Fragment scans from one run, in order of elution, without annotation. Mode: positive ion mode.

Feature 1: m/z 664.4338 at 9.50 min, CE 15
m/e = 664.435, 647.157, 646.396, 133.085, 89.060
Height = 100, 1, 1, 1, 1

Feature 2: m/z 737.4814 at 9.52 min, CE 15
m/e = 737.482, 727.770, 723.447, 712.445, 695.195, 672.415, 563.349, 534.316, 271.150, 199.097, 133.088, 89.060
Height = 100, 1, 1, 1, 1, 1, 1, 1, 1, 1, 1, 2

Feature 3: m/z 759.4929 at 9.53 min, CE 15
m/e = 759.494, 185.076, 184.074, 125.000, 89.060, 86.097
Height = 100, 3, 96, 6, 4, 11

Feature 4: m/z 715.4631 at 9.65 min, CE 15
m/e = 715.468, 704.236, 704.005, 703.252, 701.440, 688.774, 643.400, 607.374, 585.304, 577.515, 575.547, 575.497, 505.301, 489.810, 359.205, 213.108, 177.114, 89.060
Height = 100, 1, 2, 1, 1, 2, 2, 1, 2, 2, 2, 2, 2, 2, 2, 2, 1, 4

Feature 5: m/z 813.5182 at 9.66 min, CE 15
m/e = 812.011, 811.847, 185.078, 184.074, 125.001, 86.097
Height = 10, 3, 6, 100, 6, 9

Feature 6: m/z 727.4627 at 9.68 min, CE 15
m/e = 727.452, 712.846, 712.648, 710.443, 709.447, 695.027, 683.672, 680.914, 665.404, 606.372, 471.289, 454.770, 373.220, 257.137, 184.075, 133.090, 133.085, 89.060
Height = 100, 4, 4, 4, 4, 5, 5, 4, 6, 5, 4, 4, 6, 4, 4, 4, 6, 8

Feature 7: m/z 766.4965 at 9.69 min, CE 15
m/e = 766.501, 759.172, 758.643, 756.686, 756.301, 741.466, 716.788, 703.442, 627.539, 627.527, 611.379, 475.288, 431.256, 213.110, 184.071, 177.112, 133.085, 89.060
Height = 100, 2, 2, 2, 2, 3, 2, 2, 2, 3, 2, 2, 2, 2, 3, 2, 3, 5

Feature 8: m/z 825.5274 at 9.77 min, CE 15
m/e = 825.522, 824.006, 794.494, 787.469, 779.004, 778.480, 769.487, 767.497, 766.497, 765.494, 765.476, 645.492, 603.117, 519.322, 199.096, 184.073, 133.088, 73.997
Height = 100, 9, 5, 6, 5, 6, 7, 11, 8, 15, 11, 6, 5, 6, 5, 10, 6, 8

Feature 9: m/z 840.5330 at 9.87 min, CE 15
m/e = 840.539, 840.521, 838.676, 829.105, 820.352, 798.303, 783.504, 783.482, 783.470, 781.513, 781.499, 659.518, 659.494, 657.524, 657.513, 637.506, 549.337, 146.983
Height = 100, 89, 12, 13, 12, 11, 12, 12, 11, 33, 12, 11, 27, 13, 12, 11, 16, 16

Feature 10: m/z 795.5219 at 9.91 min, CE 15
m/e = 795.518, 794.000, 793.821, 793.038, 792.997, 782.685, 779.233, 778.735, 770.667, 756.464, 640.134, 621.390, 491.282, 430.768, 185.078, 184.074, 133.085, 89.060
Height = 100, 10, 9, 9, 13, 12, 10, 11, 12, 10, 11, 9, 9, 10, 10, 55, 12, 16

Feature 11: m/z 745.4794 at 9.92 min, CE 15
m/e = 745.490, 745.473, 742.480, 739.729, 733.454, 732.457, 731.440, 730.959, 730.461, 729.450, 669.155, 665.248, 642.591, 621.485, 417.969, 391.233, 385.280, 89.060
Height = 24, 100, 11, 9, 8, 14, 9, 18, 10, 9, 10, 13, 10, 8, 8, 11, 11, 9

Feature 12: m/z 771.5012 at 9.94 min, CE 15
m/e = 771.491, 762.669, 760.818, 760.063, 753.923, 747.804, 731.024, 717.165, 709.434, 702.435, 695.970, 651.403, 614.361, 403.230, 357.223, 184.074, 133.085, 89.061
Height = 100, 5, 7, 5, 5, 5, 5, 7, 9, 6, 5, 6, 5, 5, 5, 17, 5, 13

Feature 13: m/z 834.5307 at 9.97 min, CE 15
m/e = 834.537, 834.520, 833.030, 832.532, 832.111, 823.512, 820.921, 819.495, 819.278, 818.529, 776.594, 775.525, 775.506, 653.599, 652.605, 651.536, 184.072, 89.061
Height = 82, 100, 16, 15, 16, 15, 14, 16, 22, 15, 14, 16, 14, 17, 36, 27, 36, 13

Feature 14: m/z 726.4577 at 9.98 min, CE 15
m/e = 719.119, 715.654, 714.771, 713.444, 712.456, 709.437, 700.437, 698.044, 696.435, 695.406, 678.111, 676.166, 675.577, 668.797, 667.911, 637.398, 503.318, 89.060
Height = 72, 67, 66, 91, 67, 54, 82, 70, 54, 58, 63, 100, 54, 54, 64, 74, 62, 79

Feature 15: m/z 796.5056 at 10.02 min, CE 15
m/e = 796.513, 796.494, 794.703, 791.012, 787.816, 786.087, 785.292, 783.273, 768.268, 738.452, 737.466, 737.454, 601.614, 453.275, 286.863, 209.128, 184.073, 89.060
Height = 100, 92, 14, 11, 9, 17, 13, 11, 10, 13, 8, 13, 10, 9, 8, 12, 24, 26

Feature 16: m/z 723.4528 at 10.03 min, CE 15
m/e = 723.446, 721.790, 721.647, 719.987, 719.613, 714.451, 712.844, 709.464, 709.240, 709.039, 692.041, 624.874, 610.037, 607.958, 585.373, 554.359, 493.969, 301.159
Height = 100, 11, 12, 8, 10, 10, 8, 14, 13, 8, 10, 12, 8, 9, 9, 8, 8, 10

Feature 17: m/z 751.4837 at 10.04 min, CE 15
m/e = 751.476, 743.457, 739.463, 738.669, 734.721, 731.865, 731.457, 718.046, 708.448, 704.444, 655.504, 565.706, 525.331, 425.272, 394.244, 376.990, 133.086, 89.060
Height = 100, 42, 54, 43, 47, 42, 39, 34, 41, 34, 38, 35, 34, 36, 35, 43, 78, 51

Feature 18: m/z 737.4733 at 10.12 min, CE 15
m/e = 737.466, 732.439, 731.466, 731.304, 730.250, 724.248, 724.117, 683.202, 661.243, 656.408, 628.382, 607.390, 607.037, 577.358, 524.635, 213.111, 133.086, 89.060
Height = 100, 14, 15, 13, 15, 17, 13, 14, 13, 14, 13, 18, 17, 13, 17, 16, 24, 20

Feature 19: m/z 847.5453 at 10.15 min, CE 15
m/e = 847.549, 829.725, 827.013, 814.682, 800.703, 782.558, 781.547, 780.549, 722.481, 721.484, 721.472, 598.485, 597.487, 597.471, 575.512, 400.451, 397.887, 89.060
Height = 59, 8, 9, 11, 8, 8, 35, 100, 12, 17, 19, 15, 22, 8, 15, 15, 8, 12

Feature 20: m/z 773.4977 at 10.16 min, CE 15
m/e = 763.791, 763.753, 762.885, 761.992, 758.685, 741.124, 738.841, 695.714, 638.744, 603.697, 573.595, 519.824, 357.231, 355.245, 184.074, 133.089, 89.060, 57.021
Height = 39, 48, 41, 48, 41, 55, 40, 46, 50, 43, 39, 45, 48, 42, 100, 45, 75, 46

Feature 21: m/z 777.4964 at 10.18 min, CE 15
m/e = 768.144, 764.233, 763.494, 721.474, 665.405, 598.485, 597.485, 575.504, 465.235, 464.959, 213.111, 146.984, 146.980, 89.060
Height = 3, 4, 4, 64, 3, 3, 100, 29, 6, 4, 3, 11, 6, 5

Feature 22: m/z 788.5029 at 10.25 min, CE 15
m/e = 788.504, 788.493, 780.560, 185.076, 184.073, 125.000, 86.096
Height = 4, 5, 3, 11, 100, 6, 9

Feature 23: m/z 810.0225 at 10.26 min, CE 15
m/e = 751.519, 750.576, 750.513, 750.494, 749.512, 627.528, 626.517, 625.520, 625.506, 605.549, 604.535, 603.532, 430.771, 185.078, 184.074, 146.980, 125.001, 86.097
Height = 11, 7, 14, 8, 6, 18, 21, 8, 6, 4, 4, 7, 4, 5, 100, 10, 8, 13

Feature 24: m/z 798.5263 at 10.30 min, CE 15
m/e = 798.533, 796.515, 794.135, 741.456, 740.453, 739.454, 738.465, 738.453, 737.449, 688.485, 675.932, 654.434, 615.449, 614.455, 576.505, 387.236, 184.074, 162.957
Height = 100, 7, 6, 5, 12, 56, 24, 70, 14, 4, 7, 7, 4, 6, 10, 4, 17, 4

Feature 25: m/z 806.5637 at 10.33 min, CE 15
m/e = 806.564, 801.266, 792.753, 782.646, 767.235, 749.503, 748.506, 747.501, 747.487, 734.979, 625.517, 624.504, 623.499, 586.699, 584.849, 573.879, 184.075, 146.984
Height = 100, 21, 19, 14, 16, 22, 13, 27, 33, 14, 16, 13, 38, 14, 17, 13, 61, 12

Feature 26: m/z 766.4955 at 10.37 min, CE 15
m/e = 766.492, 762.499, 758.795, 753.072, 742.821, 735.067, 732.453, 730.453, 701.101, 678.259, 651.715, 611.350, 597.484, 555.585, 548.140, 474.289, 421.917, 184.074
Height = 22, 17, 18, 14, 16, 15, 21, 14, 16, 19, 18, 14, 26, 20, 16, 14, 16, 100

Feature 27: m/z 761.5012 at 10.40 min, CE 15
m/e = 759.991, 759.663, 759.573, 753.512, 738.146, 615.003, 554.353, 549.342, 420.055, 213.109, 186.077, 185.078, 184.074, 125.001, 89.060, 86.097
Height = 5, 3, 5, 3, 4, 4, 3, 3, 3, 4, 3, 17, 100, 16, 5, 10

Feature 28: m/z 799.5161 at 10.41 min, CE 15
m/e = 799.517, 797.811, 797.468, 790.488, 790.329, 785.271, 782.491, 782.471, 781.998, 747.469, 739.466, 739.444, 736.471, 733.470, 689.628, 655.408, 417.250, 184.074
Height = 81, 48, 42, 36, 36, 56, 41, 38, 42, 54, 100, 66, 37, 38, 37, 36, 41, 83

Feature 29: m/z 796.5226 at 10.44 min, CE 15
m/e = 796.519, 784.937, 782.283, 782.103, 780.565, 739.434, 738.459, 738.443, 737.465, 737.448, 737.431, 722.906, 696.428, 613.464, 575.498, 530.780, 184.074, 133.085
Height = 100, 6, 5, 7, 5, 5, 15, 8, 14, 55, 8, 6, 5, 11, 6, 5, 14, 6

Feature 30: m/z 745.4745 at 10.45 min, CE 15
m/e = 745.475, 743.795, 743.685, 734.706, 727.467, 723.700, 720.933, 719.457, 697.328, 644.388, 628.275, 578.704, 390.799, 349.860, 215.149, 213.109, 101.063, 89.060
Height = 100, 22, 15, 16, 15, 14, 14, 38, 17, 15, 30, 15, 20, 19, 18, 16, 17, 17

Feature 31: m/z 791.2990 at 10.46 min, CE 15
m/e = 791.301, 789.745, 789.661, 785.379, 782.808, 780.086, 779.981, 779.698, 773.877, 773.572, 762.131, 760.486, 752.118, 745.809, 723.461, 665.419, 304.184, 184.074
Height = 100, 18, 9, 9, 8, 10, 12, 11, 9, 8, 12, 10, 9, 10, 7, 8, 7, 17

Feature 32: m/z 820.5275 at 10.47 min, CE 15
m/e = 820.526, 818.530, 808.693, 808.161, 805.789, 804.020, 804.006, 797.163, 795.323, 795.289, 783.313, 763.457, 752.334, 750.268, 592.041, 588.030, 540.333, 89.060
Height = 100, 15, 18, 11, 10, 10, 11, 11, 12, 11, 10, 11, 12, 13, 11, 11, 11, 10

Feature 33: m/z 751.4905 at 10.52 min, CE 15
m/e = 741.127, 738.659, 738.456, 734.211, 727.795, 720.211, 718.411, 715.400, 711.323, 697.646, 674.018, 617.141, 589.382, 567.342, 530.140, 446.291, 89.061, 89.058
Height = 80, 96, 100, 79, 89, 66, 50, 52, 69, 73, 50, 51, 52, 52, 95, 61, 80, 56

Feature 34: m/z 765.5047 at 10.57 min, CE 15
m/e = 765.495, 760.810, 754.655, 753.649, 753.306, 752.685, 749.458, 747.425, 732.090, 720.438, 717.785, 708.683, 680.098, 637.390, 569.156, 555.844, 339.220, 301.867
Height = 100, 42, 30, 60, 32, 34, 32, 29, 30, 44, 30, 38, 44, 32, 34, 37, 40, 50

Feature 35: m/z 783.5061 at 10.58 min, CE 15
m/e = 783.511, 781.995, 781.743, 771.069, 769.980, 758.179, 723.495, 718.067, 561.040, 184.074, 125.000, 86.096
Height = 7, 12, 4, 3, 4, 4, 5, 3, 3, 100, 5, 5

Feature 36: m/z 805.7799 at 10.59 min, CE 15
m/e = 795.016, 794.513, 794.292, 793.157, 792.801, 791.312, 786.503, 748.494, 747.497, 722.043, 654.653, 625.509, 623.497, 562.342, 475.297, 377.828, 184.074, 89.062
Height = 39, 46, 55, 42, 55, 64, 40, 80, 80, 43, 41, 100, 95, 42, 41, 44, 56, 71

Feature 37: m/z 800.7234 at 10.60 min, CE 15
m/e = 800.715, 799.169, 792.678, 789.080, 788.492, 785.761, 785.491, 782.256, 774.665, 708.793, 680.670, 647.076, 635.894, 620.719, 567.354, 501.501, 482.799, 406.668
Height = 100, 31, 38, 35, 34, 30, 71, 38, 35, 32, 30, 41, 30, 38, 31, 35, 35, 30

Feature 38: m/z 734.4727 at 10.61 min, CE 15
m/e = 734.482, 734.465, 732.949, 726.289, 724.118, 723.453, 721.451, 684.161, 680.407, 597.032, 576.366, 504.708, 496.337, 464.272, 417.004, 411.504, 342.201, 89.061
Height = 35, 100, 17, 17, 37, 21, 15, 14, 19, 16, 22, 15, 22, 13, 21, 14, 18, 16

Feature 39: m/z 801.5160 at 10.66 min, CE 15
m/e = 801.523, 794.440, 793.220, 792.653, 792.517, 791.485, 787.491, 786.501, 785.323, 776.284, 774.292, 765.069, 759.472, 748.809, 699.852, 632.136, 509.304, 87.044
Height = 46, 41, 52, 51, 64, 61, 100, 65, 54, 47, 48, 48, 59, 41, 46, 57, 44, 46

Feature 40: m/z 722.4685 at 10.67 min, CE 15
m/e = 722.467, 711.618, 709.068, 708.454, 691.419, 689.029, 686.678, 682.938, 681.427, 612.710, 598.870, 593.237, 505.818, 431.764, 416.510, 193.129, 133.085, 89.060
Height = 54, 100, 62, 64, 50, 74, 95, 47, 48, 50, 50, 55, 63, 49, 45, 71, 60, 89

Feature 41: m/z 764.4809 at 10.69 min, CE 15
m/e = 764.483, 762.824, 758.146, 756.296, 755.810, 755.654, 755.297, 748.454, 738.182, 736.819, 736.278, 729.950, 724.930, 649.569, 511.315, 349.206, 294.186, 89.061
Height = 100, 7, 8, 14, 8, 11, 6, 6, 6, 7, 6, 6, 5, 5, 5, 5, 5, 6

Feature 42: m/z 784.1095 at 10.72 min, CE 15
m/e = 782.501, 771.263, 770.684, 613.893, 184.073, 159.139, 125.002, 124.998, 86.097
Height = 5, 3, 5, 3, 100, 3, 4, 4, 8

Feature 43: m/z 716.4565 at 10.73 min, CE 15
m/e = 716.457, 713.065, 707.109, 703.284, 703.250, 700.031, 686.485, 669.412, 638.397, 636.388, 624.581, 601.381, 568.400, 533.077, 528.714, 519.316, 516.075, 133.087
Height = 100, 36, 48, 31, 58, 31, 35, 32, 30, 30, 32, 44, 49, 40, 33, 42, 35, 49

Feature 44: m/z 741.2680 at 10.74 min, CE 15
m/e = 741.277, 741.259, 729.461, 729.276, 728.136, 727.467, 726.384, 723.964, 717.820, 715.435, 711.784, 709.606, 658.414, 654.469, 577.303, 546.331, 545.094, 103.075
Height = 100, 99, 25, 51, 26, 28, 55, 24, 21, 20, 27, 29, 20, 21, 22, 21, 24, 45

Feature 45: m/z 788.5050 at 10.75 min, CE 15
m/e = 788.501, 781.507, 777.073, 776.907, 776.489, 774.711, 774.495, 773.875, 771.251, 770.425, 761.474, 737.050, 698.695, 651.386, 527.750, 516.307, 185.077, 184.074
Height = 43, 9, 10, 10, 16, 11, 13, 18, 12, 9, 10, 10, 9, 10, 9, 21, 11, 100

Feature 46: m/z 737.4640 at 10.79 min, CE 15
m/e = 737.471, 735.871, 735.853, 735.646, 733.338, 731.946, 730.161, 726.589, 726.461, 723.602, 723.463, 717.111, 690.150, 684.445, 654.423, 646.400, 599.356, 590.896
Height = 100, 17, 15, 14, 19, 14, 20, 16, 14, 22, 15, 14, 24, 13, 16, 13, 16, 14

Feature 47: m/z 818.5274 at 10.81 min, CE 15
m/e = 818.524, 816.172, 806.511, 805.502, 805.491, 805.105, 804.875, 804.254, 802.061, 790.875, 759.518, 759.487, 710.164, 702.782, 681.284, 679.557, 675.289, 637.055
Height = 100, 20, 36, 57, 16, 25, 17, 20, 17, 17, 21, 16, 19, 17, 16, 16, 17, 24

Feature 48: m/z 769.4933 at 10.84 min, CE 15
m/e = 769.493, 765.694, 761.778, 759.303, 759.255, 758.478, 752.983, 748.981, 747.270, 745.979, 735.456, 731.283, 694.414, 680.102, 592.371, 494.652, 452.781, 184.073
Height = 100, 28, 32, 30, 34, 64, 33, 55, 40, 32, 28, 36, 27, 30, 35, 36, 31, 32

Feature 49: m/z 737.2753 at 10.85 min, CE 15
m/e = 730.772, 726.293, 724.055, 723.649, 718.932, 715.789, 708.661, 700.246, 683.642, 666.411, 595.365, 591.362, 582.345, 565.839, 515.573, 490.301, 373.219, 372.227
Height = 90, 89, 67, 93, 65, 75, 69, 74, 80, 100, 95, 77, 100, 64, 74, 67, 67, 67

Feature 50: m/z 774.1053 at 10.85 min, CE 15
m/e = 763.298, 762.807, 761.874, 759.095, 745.462, 744.602, 742.912, 741.861, 727.471, 716.705, 687.947, 612.394, 606.123, 539.342, 391.904, 347.768, 184.074, 89.059
Height = 54, 62, 60, 75, 65, 89, 60, 51, 52, 51, 58, 66, 69, 65, 56, 53, 100, 60

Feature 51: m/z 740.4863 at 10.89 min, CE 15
m/e = 738.944, 738.791, 717.457, 714.106, 709.455, 704.117, 674.406, 650.412, 648.279, 595.381, 584.858, 580.934, 490.299, 467.298, 444.997, 424.006, 253.163, 103.078
Height = 78, 60, 66, 47, 49, 49, 46, 51, 54, 52, 46, 61, 65, 99, 44, 44, 100, 48

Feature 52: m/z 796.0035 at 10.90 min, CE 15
m/e = 796.007, 769.467, 751.995, 751.817, 737.470, 737.448, 734.134, 673.520, 636.709, 533.331, 509.306, 461.776, 432.271, 297.684, 184.073, 177.113, 125.000, 86.096
Height = 100, 45, 35, 28, 45, 94, 40, 50, 44, 29, 41, 27, 34, 37, 94, 31, 27, 53

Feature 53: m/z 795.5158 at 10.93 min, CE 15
m/e = 795.521, 787.976, 786.165, 784.891, 774.776, 774.749, 737.467, 737.445, 730.205, 728.121, 719.460, 700.237, 680.095, 676.414, 674.517, 533.082, 184.073, 89.061
Height = 100, 30, 22, 23, 21, 23, 27, 54, 30, 19, 24, 28, 21, 27, 21, 39, 67, 34

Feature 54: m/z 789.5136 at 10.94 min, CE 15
m/e = 789.514, 782.843, 780.328, 779.979, 778.487, 776.503, 776.072, 775.510, 774.471, 771.487, 767.487, 743.595, 741.463, 667.419, 557.670, 550.851, 549.326, 184.074
Height = 63, 14, 17, 17, 13, 22, 30, 13, 15, 13, 15, 18, 28, 16, 14, 17, 13, 100

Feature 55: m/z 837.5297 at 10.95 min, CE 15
m/e = 837.536, 832.040, 826.505, 823.717, 822.924, 822.032, 812.640, 811.899, 802.510, 800.245, 778.296, 680.423, 523.658, 415.271, 407.738, 260.273, 185.074, 184.072
Height = 100, 18, 18, 22, 28, 26, 17, 19, 24, 17, 19, 25, 16, 23, 18, 21, 24, 56

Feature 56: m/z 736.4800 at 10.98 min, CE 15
m/e = 727.285, 724.291, 723.480, 722.674, 720.195, 715.098, 703.064, 703.030, 702.850, 679.428, 671.134, 625.351, 605.391, 468.540, 393.221, 257.135, 75.066, 65.023
Height = 100, 67, 64, 88, 71, 81, 78, 57, 62, 77, 69, 58, 72, 77, 66, 58, 58, 66

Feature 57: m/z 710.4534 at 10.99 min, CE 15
m/e = 702.867, 701.942, 700.243, 694.436, 693.937, 693.744, 691.332, 682.594, 674.089, 644.404, 600.496, 569.353, 533.084, 503.660, 445.938, 331.205, 296.861, 197.837
Height = 52, 100, 48, 44, 49, 45, 50, 68, 61, 51, 61, 49, 45, 47, 48, 51, 43, 68

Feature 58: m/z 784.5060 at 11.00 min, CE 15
m/e = 782.990, 781.485, 774.293, 773.668, 770.482, 770.267, 741.291, 739.934, 712.635, 695.442, 691.938, 674.628, 663.434, 593.378, 185.078, 184.074, 125.000, 86.096
Height = 6, 3, 4, 3, 3, 4, 3, 3, 4, 3, 3, 3, 4, 3, 6, 100, 7, 9

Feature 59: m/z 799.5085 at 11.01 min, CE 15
m/e = 799.510, 791.348, 790.088, 788.115, 787.917, 787.903, 787.697, 787.490, 785.505, 784.992, 735.489, 724.457, 613.602, 553.009, 513.978, 504.793, 373.222, 184.074
Height = 100, 11, 10, 8, 13, 10, 9, 15, 13, 14, 8, 11, 8, 11, 9, 8, 8, 23

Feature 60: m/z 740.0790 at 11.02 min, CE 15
m/e = 738.470, 738.237, 731.637, 729.879, 729.450, 726.446, 725.436, 723.929, 716.463, 711.557, 704.448, 690.443, 683.437, 645.406, 610.062, 605.720, 592.864, 89.061
Height = 100, 44, 41, 47, 42, 71, 48, 52, 47, 55, 41, 45, 41, 60, 45, 48, 40, 50

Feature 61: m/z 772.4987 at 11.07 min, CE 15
m/e = 772.495, 763.507, 761.702, 761.681, 761.558, 760.622, 759.467, 758.491, 751.472, 750.966, 743.457, 733.434, 714.346, 702.792, 629.916, 622.049, 618.396, 184.072
Height = 100, 19, 18, 41, 18, 31, 24, 20, 31, 18, 22, 18, 23, 24, 21, 24, 19, 60

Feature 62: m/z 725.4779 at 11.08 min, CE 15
m/e = 723.944, 720.909, 717.445, 714.451, 712.588, 712.260, 712.046, 711.455, 697.449, 692.251, 667.124, 607.379, 580.322, 542.489, 459.076, 450.018, 445.084, 292.115
Height = 78, 63, 62, 69, 66, 67, 63, 68, 87, 100, 57, 62, 59, 78, 61, 79, 94, 61

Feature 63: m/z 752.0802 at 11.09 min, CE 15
m/e = 750.478, 741.266, 741.041, 740.783, 740.668, 738.855, 738.237, 732.461, 722.117, 721.639, 717.437, 562.023, 527.567, 504.305, 475.291, 309.190, 285.168, 133.086
Height = 99, 88, 51, 72, 54, 73, 58, 58, 70, 60, 62, 55, 56, 54, 74, 100, 51, 72

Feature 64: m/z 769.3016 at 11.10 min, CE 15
m/e = 769.293, 767.477, 758.314, 758.120, 755.868, 753.077, 752.741, 752.234, 749.464, 748.969, 748.458, 747.680, 734.309, 732.463, 731.228, 703.220, 644.226, 184.074
Height = 58, 50, 41, 48, 43, 44, 55, 53, 77, 41, 53, 64, 58, 100, 40, 42, 47, 57

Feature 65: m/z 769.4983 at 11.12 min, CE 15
m/e = 769.504, 769.487, 767.994, 767.920, 767.883, 767.873, 763.241, 760.135, 758.464, 756.278, 752.488, 749.222, 747.006, 740.624, 723.972, 702.182, 588.750, 184.073
Height = 50, 67, 32, 100, 61, 31, 33, 37, 40, 40, 64, 45, 28, 30, 31, 28, 28, 49

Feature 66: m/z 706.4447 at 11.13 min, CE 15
m/e = 706.454, 706.441, 696.941, 695.760, 695.257, 692.045, 678.094, 671.074, 660.420, 654.977, 651.670, 599.887, 562.354, 517.335, 509.304, 508.791, 503.819, 103.076
Height = 42, 48, 44, 45, 46, 68, 50, 47, 44, 100, 52, 53, 56, 44, 47, 57, 48, 56

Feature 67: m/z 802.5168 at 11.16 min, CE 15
m/e = 802.515, 798.897, 795.903, 795.511, 794.142, 791.700, 790.308, 790.290, 785.663, 783.125, 781.995, 775.460, 642.907, 618.382, 568.680, 422.763, 184.075, 184.071
Height = 100, 42, 37, 56, 36, 60, 46, 70, 37, 54, 50, 42, 37, 40, 36, 47, 40, 40

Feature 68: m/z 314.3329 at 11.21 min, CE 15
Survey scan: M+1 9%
m/e = 314.332, 130.121, 116.107
Height = 100, 2, 3

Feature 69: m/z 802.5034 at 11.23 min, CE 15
m/e = 802.500, 800.997, 791.287, 791.272, 789.076, 788.693, 787.487, 787.171, 785.480, 778.317, 773.334, 766.155, 746.250, 665.113, 493.795, 475.289, 184.076, 89.059
Height = 100, 14, 26, 24, 16, 26, 16, 17, 16, 19, 19, 14, 15, 16, 17, 17, 23, 15

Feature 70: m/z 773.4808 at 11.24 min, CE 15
m/e = 773.481, 761.872, 759.472, 748.605, 736.439, 718.654, 715.954, 714.283, 711.934, 711.773, 709.245, 699.786, 560.845, 538.010, 402.747, 353.220, 297.982, 184.071
Height = 100, 18, 23, 21, 23, 22, 20, 18, 18, 21, 22, 19, 18, 26, 19, 19, 18, 18

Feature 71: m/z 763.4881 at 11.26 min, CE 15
m/e = 763.497, 763.482, 761.252, 757.467, 757.336, 753.492, 752.884, 752.468, 752.339, 749.670, 749.463, 736.092, 732.262, 722.137, 693.449, 686.985, 511.574, 186.122
Height = 96, 88, 47, 55, 45, 54, 61, 92, 52, 100, 46, 52, 53, 45, 42, 47, 64, 46

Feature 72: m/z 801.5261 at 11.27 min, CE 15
m/e = 793.225, 790.896, 790.491, 786.981, 785.081, 772.295, 749.263, 718.878, 690.592, 659.650, 657.901, 622.554, 617.552, 533.816, 495.490, 489.328, 438.272, 184.074
Height = 49, 100, 76, 61, 69, 52, 68, 52, 48, 50, 50, 58, 51, 61, 64, 49, 54, 83

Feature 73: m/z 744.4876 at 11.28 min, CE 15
m/e = 744.481, 742.965, 738.055, 731.543, 730.725, 730.165, 729.859, 728.070, 717.872, 671.439, 655.724, 645.354, 609.886, 579.969, 577.039, 525.911, 389.415, 131.092
Height = 100, 52, 36, 52, 42, 41, 37, 40, 39, 39, 46, 42, 39, 49, 39, 39, 60, 49

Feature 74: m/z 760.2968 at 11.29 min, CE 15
m/e = 734.102, 733.458, 728.915, 728.085, 714.767, 699.919, 692.172, 691.207, 683.774, 673.912, 656.720, 527.340, 501.800, 489.297, 461.267, 431.263, 184.074, 125.001
Height = 10, 9, 9, 17, 24, 14, 9, 19, 15, 11, 11, 10, 10, 9, 9, 12, 100, 10

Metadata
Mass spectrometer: Waters SYNAPT G2-S
